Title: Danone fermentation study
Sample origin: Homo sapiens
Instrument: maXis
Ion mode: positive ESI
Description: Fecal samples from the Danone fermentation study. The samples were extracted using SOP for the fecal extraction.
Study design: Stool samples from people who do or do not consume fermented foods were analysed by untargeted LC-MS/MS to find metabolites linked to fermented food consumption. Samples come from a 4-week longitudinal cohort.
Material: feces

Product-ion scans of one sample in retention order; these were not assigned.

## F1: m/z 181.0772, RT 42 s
(81.035 75)
(95.972 72)
(97.065 122)
(97.968 110)
(97.992 94)
(107.044 69)
(110.021 122)
(111.969 57)
(122.060 66)
(123.046 85)
(127.960 53)
(129.105 63)
(131.972 126)
(134.095 82)
(137.058 110)
(138.065 101)
(139.065 57)
(141.959 60)
(142.056 60)
(145.064 97)
(148.038 122)
(156.140 60)
(157.957 57)
(159.974 141)
(163.082 138)
(163.129 50)
(168.075 97)
(173.042 79)
(178.035 60)
(181.073 999)

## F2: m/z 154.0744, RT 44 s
(93.033 102)
(97.966 61)
(105.039 61)
(109.103 61)
(111.018 90)
(111.042 199)
(114.044 218)
(122.038 73)
(132.027 63)
(136.107 92)
(137.017 56)
(137.054 41)
(139.025 92)
(154.074 999)

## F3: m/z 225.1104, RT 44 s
(83.052 745)
(97.067 745)
(105.030 363)
(113.959 382)
(119.036 472)
(123.080 490)
(124.082 454)
(126.052 636)
(130.977 345)
(135.037 418)
(136.038 309)
(136.928 382)
(138.029 508)
(139.028 654)
(141.962 363)
(152.060 563)
(155.002 454)
(162.092 963)
(165.056 400)
(172.001 563)
(174.980 327)
(178.077 999)
(178.122 490)
(180.076 454)
(191.068 382)
(197.125 418)
(206.087 418)
(207.103 472)
(208.086 708)
(209.056 581)
(210.069 309)
(210.987 636)
(211.014 454)
(216.054 418)
(221.013 617)
(223.098 563)

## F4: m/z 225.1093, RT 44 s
(116.068 48)
(126.057 75)
(127.041 123)
(131.076 66)
(134.993 64)
(138.052 62)
(139.037 62)
(141.958 59)
(143.957 75)
(146.060 70)
(154.075 57)
(165.090 64)
(179.118 40)
(183.016 70)
(185.013 57)
(196.063 62)
(197.937 81)
(205.022 55)
(205.044 88)
(208.058 57)
(208.091 42)
(209.072 44)
(209.114 44)
(214.062 42)
(217.058 73)
(220.047 44)
(225.111 999)

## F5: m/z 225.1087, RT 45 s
(82.068 54)
(89.058 46)
(96.053 36)
(113.967 49)
(122.064 76)
(126.055 36)
(127.034 39)
(133.049 42)
(134.068 34)
(134.093 40)
(137.024 51)
(141.960 33)
(145.034 37)
(146.997 48)
(154.943 36)
(159.945 39)
(159.969 83)
(161.067 42)
(162.093 33)
(166.078 33)
(180.998 34)
(183.923 45)
(184.969 42)
(185.050 36)
(188.113 42)
(192.049 98)
(202.972 42)
(203.024 33)
(206.080 76)
(208.048 40)
(208.097 59)
(217.757 49)
(220.992 59)
(222.025 37)
(223.142 33)
(225.109 999)

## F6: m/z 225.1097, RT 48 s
(98.971 47)
(99.080 68)
(101.059 82)
(102.095 58)
(113.001 60)
(125.062 58)
(137.099 63)
(152.068 50)
(153.088 79)
(155.038 95)
(164.070 68)
(171.067 97)
(179.022 55)
(181.080 47)
(184.035 84)
(189.043 76)
(191.000 63)
(198.186 55)
(203.028 108)
(206.074 68)
(210.034 68)
(216.083 108)
(217.061 60)
(218.951 82)
(225.110 999)

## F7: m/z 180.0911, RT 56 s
(79.054 49)
(89.063 43)
(91.053 43)
(98.026 46)
(98.984 25)
(99.003 28)
(109.041 46)
(118.049 48)
(122.030 43)
(125.093 68)
(126.108 49)
(133.021 34)
(134.970 45)
(135.061 49)
(135.138 28)
(136.923 30)
(139.953 27)
(141.013 31)
(143.106 120)
(144.062 132)
(145.067 54)
(151.042 31)
(151.069 51)
(156.043 31)
(170.921 33)
(171.086 999)
(173.050 120)
(177.060 43)
(180.089 969)

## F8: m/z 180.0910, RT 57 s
(111.968 23)
(116.068 19)
(116.992 25)
(118.046 48)
(125.098 28)
(126.095 20)
(127.050 125)
(130.044 24)
(133.028 21)
(134.081 28)
(137.027 20)
(139.009 22)
(141.020 26)
(143.109 210)
(144.064 30)
(144.112 53)
(144.995 34)
(146.022 25)
(150.066 43)
(151.071 30)
(155.038 40)
(159.031 40)
(162.079 53)
(163.111 22)
(164.975 28)
(166.041 31)
(171.085 936)
(172.028 47)
(173.048 25)
(175.093 35)
(178.063 26)
(180.090 999)

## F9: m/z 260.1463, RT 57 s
(125.094 34)
(143.105 233)
(144.064 26)
(155.036 39)
(171.085 569)
(172.084 21)
(173.080 21)
(179.084 46)
(180.091 999)
(180.138 25)
(181.094 25)
(182.058 28)
(199.064 76)
(217.074 46)
(218.080 22)
(235.089 58)
(242.023 34)

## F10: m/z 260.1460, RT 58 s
(125.094 64)
(143.107 100)
(162.084 35)
(171.086 339)
(180.091 999)
(181.092 23)
(182.088 26)
(199.062 64)
(215.035 22)
(217.076 75)
(235.080 28)
(243.030 21)

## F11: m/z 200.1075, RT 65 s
(93.056 55)
(94.068 113)
(95.073 64)
(96.064 71)
(106.989 61)
(107.050 216)
(109.027 87)
(113.057 103)
(125.003 77)
(129.952 119)
(146.060 81)
(153.093 100)
(155.977 61)
(158.005 68)
(176.972 122)
(177.044 129)
(182.091 116)
(183.092 100)
(189.063 113)
(190.036 110)
(200.104 999)

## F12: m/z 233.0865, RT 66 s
(83.084 478)
(105.033 999)
(151.073 760)
(153.057 608)
(167.018 608)
(187.095 564)
(188.114 500)
(192.109 348)
(196.995 348)
(197.120 434)
(209.065 977)
(215.021 412)
(215.069 434)
(218.066 521)
